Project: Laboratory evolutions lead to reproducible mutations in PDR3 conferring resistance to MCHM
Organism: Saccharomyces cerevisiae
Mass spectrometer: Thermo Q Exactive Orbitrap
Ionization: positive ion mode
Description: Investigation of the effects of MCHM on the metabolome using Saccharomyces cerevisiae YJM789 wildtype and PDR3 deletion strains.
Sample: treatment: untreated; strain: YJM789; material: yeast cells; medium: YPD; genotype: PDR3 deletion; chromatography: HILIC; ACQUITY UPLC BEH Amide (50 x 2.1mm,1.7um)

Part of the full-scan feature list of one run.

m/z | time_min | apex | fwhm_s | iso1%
117.068 | 1.52 | 1.3e6 | 2 | -
196.049 | 1.52 | 1.2e6 | 2 | -
151.058 | 1.52 | 1.1e6 | 2 | -
275.944 | 1.52 | 1.1e6 | 2 | -
56.050 | 1.52 | 1.1e6 | 9 | -
157.097 | 1.52 | 1.0e6 | 5 | -
227.969 | 1.52 | 1.0e6 | 2 | -
134.035 | 1.52 | 1.0e6 | 2 | -
182.082 | 1.52 | 9.1e5 | 3 | -
393.893 | 1.52 | 8.5e5 | 3 | -
326.148 | 1.52 | 7.2e5 | 4 | -
193.981 | 1.52 | 7.0e5 | 3 | -
208.014 | 1.52 | 6.3e5 | 6 | -
311.929 | 1.52 | 4.2e5 | 2 | -
333.335 | 1.52 | 1.8e5 | 15 | -
55.055 | 1.54 | 1.3e6 | 2 | -
178.024 | 1.54 | 1.3e6 | 2 | -
277.960 | 1.54 | 9.1e5 | 3 | -
423.201 | 1.54 | 8.7e5 | 3 | -
112.896 | 1.54 | 8.1e5 | 10 | -
58.066 | 1.54 | 7.6e5 | 2 | -
96.081 | 1.54 | 6.4e5 | 2 | -
461.156 | 1.54 | 5.5e5 | 3 | -
211.119 | 1.54 | 5.4e5 | 3 | -
59.050 | 1.54 | 3.4e5 | 2 | -
174.896 | 1.54 | 3.4e5 | 10 | -
445.882 | 1.54 | 3.4e5 | 4 | -
114.893 | 1.54 | 3.0e5 | 10 | -
361.921 | 1.54 | 2.9e5 | 3 | -
409.920 | 1.54 | 2.4e5 | 4 | -
258.900 | 1.54 | 1.8e5 | 7 | -
274.873 | 1.55 | 2.2e6 | 7 | -
237.988 | 1.55 | 1.6e6 | 3 | -
148.097 | 1.55 | 1.0e6 | 3 | -
190.912 | 1.55 | 9.9e5 | 8 | -
281.150 | 1.55 | 8.8e5 | 3 | -
358.835 | 1.55 | 8.4e5 | 6 | -
179.028 | 1.55 | 6.7e5 | 5 | -
237.087 | 1.55 | 6.0e5 | 4 | -
139.915 | 1.55 | 5.5e5 | 11 | -
297.004 | 1.55 | 5.1e5 | 3 | -
276.872 | 1.55 | 4.8e5 | 6 | -
280.819 | 1.55 | 4.8e5 | 7 | -
165.114 | 1.55 | 4.4e5 | 6 | -
337.161 | 1.55 | 3.7e5 | 5 | -
300.192 | 1.55 | 2.8e5 | 4 | -
282.816 | 1.55 | 2.7e5 | 6 | -
183.113 | 1.55 | 2.5e5 | 6 | -
90.092 | 1.55 | 2.3e5 | 5 | -
256.983 | 1.55 | 2.0e5 | 8 | -
307.838 | 1.55 | 1.4e5 | 7 | -
312.132 | 1.56 | 2.0e6 | 2 | -
350.088 | 1.56 | 1.3e6 | 2 | -
294.844 | 1.56 | 6.3e5 | 6 | -
177.135 | 1.56 | 6.2e5 | 4 | -
442.796 | 1.56 | 6.1e5 | 6 | -
148.043 | 1.56 | 4.9e5 | 5 | -
129.103 | 1.56 | 4.6e5 | 5 | -
83.050 | 1.56 | 3.6e5 | 8 | -
118.098 | 1.56 | 2.7e5 | 3 | -
210.882 | 1.56 | 2.6e5 | 6 | -
360.833 | 1.56 | 2.4e5 | 6 | -
310.177 | 1.56 | 2.4e5 | 3 | -
109.917 | 1.56 | 2.2e5 | 6 | -
610.719 | 1.56 | 1.9e5 | 6 | -
232.811 | 1.56 | 1.5e5 | 7 | -
542.732 | 1.58 | 2.1e6 | 5 | 7
432.958 | 1.58 | 1.8e6 | 3 | -
299.020 | 1.58 | 1.5e6 | 2 | -
516.920 | 1.58 | 1.1e6 | 3 | -
188.034 | 1.58 | 1.1e6 | 3 | -
626.693 | 1.58 | 8.5e5 | 5 | -
171.113 | 1.58 | 6.8e5 | 3 | -
79.993 | 1.58 | 6.0e5 | 6 | -
190.121 | 1.58 | 5.3e5 | 3 | -
106.951 | 1.58 | 4.6e5 | 10 | -
710.654 | 1.58 | 4.1e5 | 4 | -
333.023 | 1.58 | 3.9e5 | 3 | -
526.758 | 1.58 | 3.6e5 | 6 | -
126.921 | 1.58 | 2.2e5 | 6 | -
378.805 | 1.58 | 2.0e5 | 4 | -
528.756 | 1.58 | 2.0e5 | 5 | -
122.930 | 1.58 | 1.8e5 | 4 | -
192.910 | 1.58 | 1.3e5 | 7 | -
286.176 | 1.59 | 1.8e6 | 5 | 16
104.071 | 1.59 | 1.6e6 | 4 | -
267.134 | 1.59 | 1.0e6 | 2 | -
628.692 | 1.59 | 5.5e5 | 5 | -
324.132 | 1.59 | 4.7e5 | 4 | -
233.161 | 1.59 | 4.3e5 | 3 | -
121.017 | 1.59 | 4.2e5 | 8 | -
309.062 | 1.59 | 3.9e5 | 5 | -
462.766 | 1.59 | 2.8e5 | 6 | -
362.088 | 1.59 | 2.7e5 | 3 | -
380.765 | 1.59 | 2.6e5 | 8 | -
223.876 | 1.59 | 2.4e5 | 8 | -
546.728 | 1.59 | 2.3e5 | 5 | -
444.794 | 1.59 | 2.1e5 | 6 | -
393.023 | 1.59 | 2.0e5 | 4 | -
173.202 | 1.59 | 1.8e5 | 15 | -
374.229 | 1.59 | 1.7e5 | 3 | -
464.726 | 1.59 | 1.4e5 | 6 | -
382.763 | 1.59 | 1.2e5 | 4 | -
371.230 | 1.60 | 6.8e5 | 3 | -
401.267 | 1.60 | 4.7e5 | 13 | 27
277.105 | 1.60 | 4.6e5 | 13 | -
332.218 | 1.60 | 4.3e5 | 4 | -
296.804 | 1.60 | 4.1e5 | 7 | -
80.988 | 1.60 | 3.8e5 | 9 | -
194.855 | 1.60 | 3.0e5 | 10 | -
409.184 | 1.60 | 2.9e5 | 6 | -
454.171 | 1.60 | 2.5e5 | 12 | -
212.852 | 1.60 | 2.5e5 | 10 | -
159.092 | 1.60 | 2.4e5 | 2 | -
347.183 | 1.60 | 1.7e5 | 10 | -
298.802 | 1.60 | 1.3e5 | 5 | -
341.955 | 1.62 | 2.3e6 | 3 | -
425.916 | 1.62 | 1.9e6 | 3 | -
212.843 | 1.62 | 1.6e6 | 9 | -
357.240 | 1.62 | 1.2e6 | 12 | 20
147.044 | 1.62 | 1.0e6 | 2 | -
119.050 | 1.62 | 9.8e5 | 3 | -
509.878 | 1.62 | 8.4e5 | 3 | -
233.079 | 1.62 | 7.8e5 | 10 | -
242.019 | 1.62 | 7.7e5 | 2 | -
58.066 | 1.62 | 5.8e5 | 4 | -
118.066 | 1.62 | 2.5e5 | 4 | -
387.271 | 1.62 | 2.3e5 | 4 | -
289.141 | 1.62 | 2.3e5 | 10 | -
127.051 | 1.62 | 2.1e5 | 3 | -
429.298 | 1.62 | 2.0e5 | 11 | -
94.066 | 1.62 | 1.7e5 | 7 | -
595.361 | 1.62 | 1.6e5 | 7 | -
365.157 | 1.62 | 1.6e5 | 11 | -
251.151 | 1.63 | 1.5e6 | 3 | 14
262.119 | 1.63 | 6.9e5 | 3 | -
385.272 | 1.63 | 3.8e5 | 13 | -
214.841 | 1.63 | 3.3e5 | 8 | -
457.266 | 1.63 | 2.9e5 | 3 | -
421.967 | 1.63 | 2.7e5 | 4 | -
189.053 | 1.63 | 2.5e5 | 11 | -
398.169 | 1.63 | 2.2e5 | 3 | -
368.016 | 1.63 | 2.0e5 | 3 | -
321.131 | 1.63 | 2.0e5 | 10 | -
190.013 | 1.63 | 1.8e5 | 4 | -
231.100 | 1.63 | 1.8e5 | 9 | -
371.220 | 1.63 | 1.2e5 | 12 | -
144.139 | 1.63 | 9.9e4 | 4 | -
141.913 | 1.63 | 9.5e4 | 5 | -
174.887 | 1.64 | 1.6e6 | 10 | -
330.060 | 1.64 | 1.5e6 | 6 | 11
176.071 | 1.64 | 1.5e6 | 4 | -
87.045 | 1.64 | 1.4e6 | 3 | -
86.061 | 1.64 | 1.3e6 | 5 | -
360.213 | 1.64 | 1.2e6 | 4 | -
154.098 | 1.64 | 7.8e5 | 3 | -
295.129 | 1.64 | 6.5e5 | 4 | -
130.065 | 1.64 | 5.8e5 | 4 | -
230.187 | 1.64 | 5.8e5 | 3 | -
384.011 | 1.64 | 4.8e5 | 5 | -
122.027 | 1.64 | 3.7e5 | 3 | -
243.134 | 1.64 | 3.3e5 | 6 | -
297.110 | 1.64 | 1.7e5 | 11 | -
196.869 | 1.64 | 1.3e5 | 12 | -
383.229 | 1.64 | 1.2e5 | 3 | -
411.179 | 1.64 | 1.1e5 | 7 | -
298.117 | 1.66 | 1.7e6 | 3 | -
279.134 | 1.66 | 1.5e6 | 4 | -
346.055 | 1.66 | 1.3e6 | 6 | 11
577.275 | 1.66 | 1.0e6 | 3 | -
157.097 | 1.66 | 7.7e5 | 3 | -
310.117 | 1.66 | 7.3e5 | 4 | -
615.231 | 1.66 | 6.7e5 | 3 | -
336.073 | 1.66 | 4.6e5 | 3 | -
344.182 | 1.66 | 4.1e5 | 4 | -
345.214 | 1.66 | 4.0e5 | 4 | -
337.057 | 1.66 | 3.8e5 | 3 | -
323.041 | 1.66 | 2.8e5 | 4 | -
176.885 | 1.66 | 2.4e5 | 10 | -
113.518 | 1.66 | 1.6e5 | 10 | -
83.065 | 1.66 | 1.4e5 | 9 | -
305.136 | 1.66 | 9.1e4 | 8 | -
117.103 | 1.67 | 1.6e6 | 4 | -
357.214 | 1.67 | 1.0e6 | 4 | -
256.082 | 1.67 | 8.1e5 | 3 | -
134.081 | 1.67 | 7.8e5 | 6 | -
165.114 | 1.67 | 6.9e5 | 3 | -
83.059 | 1.67 | 6.0e5 | 8 | -
318.203 | 1.67 | 4.6e5 | 4 | -
110.522 | 1.67 | 4.1e5 | 3 | -
100.076 | 1.67 | 4.1e5 | 5 | -
311.148 | 1.67 | 3.7e5 | 3 | -
124.040 | 1.67 | 3.7e5 | 5 | -
182.048 | 1.67 | 2.8e5 | 5 | -
327.121 | 1.67 | 2.1e5 | 12 | -
201.124 | 1.67 | 2.0e5 | 5 | -
541.278 | 1.67 | 1.9e5 | 12 | -
83.071 | 1.67 | 1.9e5 | 9 | -
152.057 | 1.67 | 1.6e5 | 6 | -
330.203 | 1.67 | 1.6e5 | 7 | -
383.147 | 1.67 | 1.2e5 | 10 | -
141.139 | 1.67 | 1.1e5 | 8 | -
367.152 | 1.67 | 9.9e4 | 9 | -
283.094 | 1.67 | 9.6e4 | 6 | -
165.967 | 1.68 | 1.6e6 | 3 | -
237.087 | 1.68 | 1.3e6 | 5 | -
227.139 | 1.68 | 9.0e5 | 4 | -
453.168 | 1.68 | 7.9e5 | 11 | -
395.169 | 1.68 | 6.8e5 | 3 | -
128.082 | 1.68 | 6.6e5 | 3 | -
288.149 | 1.68 | 5.9e5 | 3 | -
257.150 | 1.68 | 5.7e5 | 2 | -
345.132 | 1.68 | 3.7e5 | 4 | -
359.229 | 1.68 | 3.1e5 | 5 | -
441.189 | 1.68 | 2.8e5 | 12 | -
401.157 | 1.68 | 2.7e5 | 4 | -
539.298 | 1.68 | 2.6e5 | 8 | -
357.131 | 1.68 | 2.6e5 | 3 | -
141.114 | 1.68 | 2.3e5 | 10 | -
413.194 | 1.68 | 2.1e5 | 9 | -
224.012 | 1.68 | 2.0e5 | 9 | -
146.060 | 1.68 | 1.9e5 | 4 | -
223.989 | 1.68 | 1.9e5 | 8 | -
170.022 | 1.68 | 1.4e5 | 7 | -
141.959 | 1.68 | 1.4e5 | 6 | -
331.198 | 1.70 | 1.8e6 | 3 | -
369.154 | 1.70 | 1.0e6 | 2 | -
284.101 | 1.70 | 6.2e5 | 3 | -
381.154 | 1.70 | 6.0e5 | 3 | -
331.177 | 1.70 | 4.5e5 | 3 | -
302.171 | 1.70 | 4.1e5 | 3 | -
316.187 | 1.70 | 3.3e5 | 4 | -
323.148 | 1.70 | 2.6e5 | 5 | -
328.139 | 1.70 | 2.1e5 | 6 | -
268.176 | 1.70 | 1.7e5 | 8 | -
385.162 | 1.70 | 1.5e5 | 12 | -
167.013 | 1.70 | 1.4e5 | 8 | -
127.123 | 1.70 | 1.3e5 | 10 | -
128.107 | 1.70 | 1.3e5 | 11 | -
230.114 | 1.71 | 1.5e6 | 3 | -
149.993 | 1.71 | 1.4e6 | 4 | -
326.133 | 1.71 | 1.3e6 | 2 | -
280.130 | 1.71 | 1.0e6 | 3 | -
326.705 | 1.71 | 1.0e6 | 2 | -
154.073 | 1.71 | 9.2e5 | 2 | -
229.119 | 1.71 | 7.0e5 | 3 | -
158.913 | 1.71 | 2.3e5 | 8 | -
364.342 | 1.71 | 1.4e5 | 10 | -
365.180 | 1.72 | 2.0e6 | 3 | -
268.127 | 1.72 | 1.9e6 | 4 | -
276.171 | 1.72 | 1.3e6 | 3 | -
337.981 | 1.72 | 1.1e6 | 3 | -
387.162 | 1.72 | 1.0e6 | 2 | -
332.182 | 1.72 | 1.0e6 | 4 | -
237.135 | 1.72 | 9.3e5 | 5 | -
290.109 | 1.72 | 8.8e5 | 3 | -
405.969 | 1.72 | 8.1e5 | 6 | -
106.951 | 1.72 | 5.4e5 | 5 | -
174.938 | 1.72 | 4.0e5 | 3 | -
358.096 | 1.72 | 3.8e5 | 3 | -
215.093 | 1.72 | 3.8e5 | 6 | -
304.187 | 1.72 | 2.3e5 | 6 | -
162.050 | 1.72 | 1.9e5 | 3 | -
276.143 | 1.74 | 2.5e6 | 3 | -
362.927 | 1.74 | 2.3e6 | 3 | -
164.921 | 1.74 | 1.8e6 | 4 | -
255.158 | 1.74 | 1.8e6 | 3 | -
242.161 | 1.74 | 1.4e6 | 4 | -
242.926 | 1.74 | 1.4e6 | 3 | -
371.240 | 1.74 | 1.2e6 | 3 | -
430.914 | 1.74 | 1.1e6 | 3 | -
232.908 | 1.74 | 9.8e5 | 3 | -
217.105 | 1.74 | 7.6e5 | 10 | -
291.093 | 1.74 | 7.1e5 | 3 | -
195.113 | 1.74 | 6.5e5 | 3 | -
300.896 | 1.74 | 5.8e5 | 3 | -
473.956 | 1.74 | 4.6e5 | 3 | -
310.913 | 1.74 | 4.3e5 | 3 | -
176.030 | 1.74 | 4.2e5 | 3 | -
216.923 | 1.74 | 4.1e5 | 3 | -
273.167 | 1.74 | 3.9e5 | 9 | -
142.948 | 1.74 | 3.2e5 | 6 | -
164.930 | 1.74 | 2.8e5 | 3 | -
378.901 | 1.74 | 2.7e5 | 3 | -
215.126 | 1.74 | 2.6e5 | 9 | -
176.066 | 1.74 | 2.6e5 | 3 | -
205.947 | 1.74 | 2.5e5 | 3 | -
281.136 | 1.74 | 2.4e5 | 4 | -
107.967 | 1.74 | 1.9e5 | 4 | -
229.141 | 1.74 | 1.8e5 | 3 | -
83.022 | 1.74 | 1.5e5 | 3 | -
324.155 | 1.74 | 1.5e5 | 4 | -
253.141 | 1.74 | 1.4e5 | 4 | -
106.046 | 1.75 | 2.4e6 | 6 | -
290.171 | 1.75 | 1.9e6 | 5 | 15
183.965 | 1.75 | 1.2e6 | 6 | -
340.148 | 1.75 | 1.0e6 | 3 | -
247.140 | 1.75 | 6.4e5 | 3 | -
65.014 | 1.75 | 6.2e5 | 6 | -
106.040 | 1.75 | 4.5e5 | 5 | -
312.153 | 1.75 | 4.3e5 | 4 | -
261.131 | 1.75 | 4.1e5 | 9 | -
387.224 | 1.75 | 4.0e5 | 3 | -
338.135 | 1.75 | 3.9e5 | 8 | -
173.079 | 1.75 | 3.2e5 | 5 | -
80.949 | 1.75 | 2.8e5 | 4 | -
283.152 | 1.75 | 2.6e5 | 8 | -
331.209 | 1.75 | 2.4e5 | 9 | -
83.071 | 1.75 | 2.1e5 | 39 | -
295.152 | 1.75 | 1.3e5 | 5 | -
391.284 | 1.75 | 1.2e5 | 12 | -
144.066 | 1.76 | 1.5e6 | 4 | -
140.068 | 1.76 | 1.3e6 | 6 | -
283.129 | 1.76 | 1.2e6 | 5 | -
339.164 | 1.76 | 1.1e6 | 3 | -
294.155 | 1.76 | 1.0e6 | 5 | -
331.112 | 1.76 | 9.4e5 | 3 | -
341.182 | 1.76 | 9.2e5 | 3 | -
277.077 | 1.76 | 5.3e5 | 2 | -
313.052 | 1.76 | 2.9e5 | 4 | -
437.193 | 1.76 | 2.1e5 | 6 | -
289.154 | 1.76 | 2.1e5 | 5 | -
297.241 | 1.76 | 1.3e5 | 5 | -
217.119 | 1.78 | 1.7e6 | 4 | -
198.088 | 1.78 | 1.2e6 | 4 | -
203.114 | 1.78 | 1.0e6 | 3 | -
200.114 | 1.78 | 8.6e5 | 4 | -
282.143 | 1.78 | 8.4e5 | 2 | -
329.182 | 1.78 | 7.5e5 | 6 | -
97.077 | 1.78 | 5.8e5 | 4 | -
369.298 | 1.78 | 3.7e5 | 11 | -
371.229 | 1.78 | 2.6e5 | 6 | -
415.220 | 1.78 | 2.3e5 | 3 | -
225.124 | 1.78 | 2.0e5 | 3 | -
523.324 | 1.78 | 1.7e5 | 4 | -
604.307 | 1.79 | 2.4e6 | 4 | -
259.129 | 1.79 | 2.3e6 | 5 | 11
233.104 | 1.79 | 2.2e6 | 3 | -
142.939 | 1.79 | 1.5e6 | 7 | -
254.111 | 1.79 | 1.3e6 | 3 | -
121.063 | 1.79 | 1.2e6 | 5 | -
341.267 | 1.79 | 1.0e6 | 10 | 21
311.974 | 1.79 | 9.5e5 | 3 | -
143.082 | 1.79 | 9.2e5 | 3 | -
281.111 | 1.79 | 7.6e5 | 3 | -
125.071 | 1.79 | 7.3e5 | 5 | -
207.999 | 1.79 | 5.7e5 | 3 | -
77.037 | 1.79 | 5.3e5 | 3 | -
121.065 | 1.79 | 4.5e5 | 10 | -
385.293 | 1.79 | 4.4e5 | 10 | -
351.164 | 1.79 | 3.4e5 | 6 | -
57.058 | 1.79 | 3.0e5 | 4 | -
472.277 | 1.80 | 2.3e6 | 3 | -
245.114 | 1.80 | 2.1e6 | 4 | -
298.138 | 1.80 | 2.1e6 | 4 | -
134.081 | 1.80 | 1.8e6 | 3 | -
129.066 | 1.80 | 1.5e6 | 2 | -
582.326 | 1.80 | 1.2e6 | 4 | -
275.135 | 1.80 | 1.1e6 | 3 | -
170.043 | 1.80 | 1.0e6 | 3 | -
227.103 | 1.80 | 1.0e6 | 4 | -
184.072 | 1.80 | 9.7e5 | 3 | -
266.111 | 1.80 | 7.8e5 | 3 | -
494.259 | 1.80 | 6.2e5 | 3 | -
349.033 | 1.80 | 5.3e5 | 3 | -
85.029 | 1.80 | 4.4e5 | 4 | -
302.171 | 1.80 | 3.4e5 | 6 | -
425.215 | 1.80 | 3.0e5 | 12 | -
438.174 | 1.80 | 2.7e5 | 6 | -
55.018 | 1.80 | 2.1e5 | 5 | -
131.034 | 1.82 | 2.3e6 | 5 | -
414.235 | 1.82 | 2.1e6 | 4 | 19
191.041 | 1.82 | 1.5e6 | 4 | -
243.134 | 1.82 | 1.4e6 | 5 | -
188.103 | 1.82 | 1.0e6 | 3 | -
265.122 | 1.82 | 1.0e6 | 2 | -
85.048 | 1.82 | 7.0e5 | 4 | -
322.107 | 1.82 | 6.7e5 | 4 | -
131.047 | 1.82 | 6.1e5 | 4 | -
172.061 | 1.82 | 5.6e5 | 5 | -
412.219 | 1.82 | 5.2e5 | 2 | -
75.032 | 1.82 | 3.8e5 | 5 | -
537.303 | 1.82 | 3.5e5 | 4 | -
300.155 | 1.82 | 3.3e5 | 3 | -
295.114 | 1.82 | 3.2e5 | 5 | -
103.063 | 1.82 | 3.0e5 | 4 | -
85.053 | 1.82 | 2.9e5 | 4 | -
243.007 | 1.82 | 2.5e5 | 6 | -
497.272 | 1.82 | 2.2e5 | 6 | -
229.166 | 1.82 | 1.9e5 | 4 | -
261.108 | 1.83 | 2.5e6 | 3 | -
282.120 | 1.83 | 1.5e6 | 3 | -
178.009 | 1.83 | 1.4e6 | 6 | -
295.096 | 1.83 | 8.2e5 | 3 | -
311.124 | 1.83 | 5.7e5 | 3 | -
83.058 | 1.83 | 4.6e5 | 3 | -
238.038 | 1.83 | 4.4e5 | 4 | -
157.097 | 1.83 | 3.0e5 | 6 | -
58.066 | 1.83 | 2.9e5 | 6 | -
335.017 | 1.83 | 2.9e5 | 5 | -
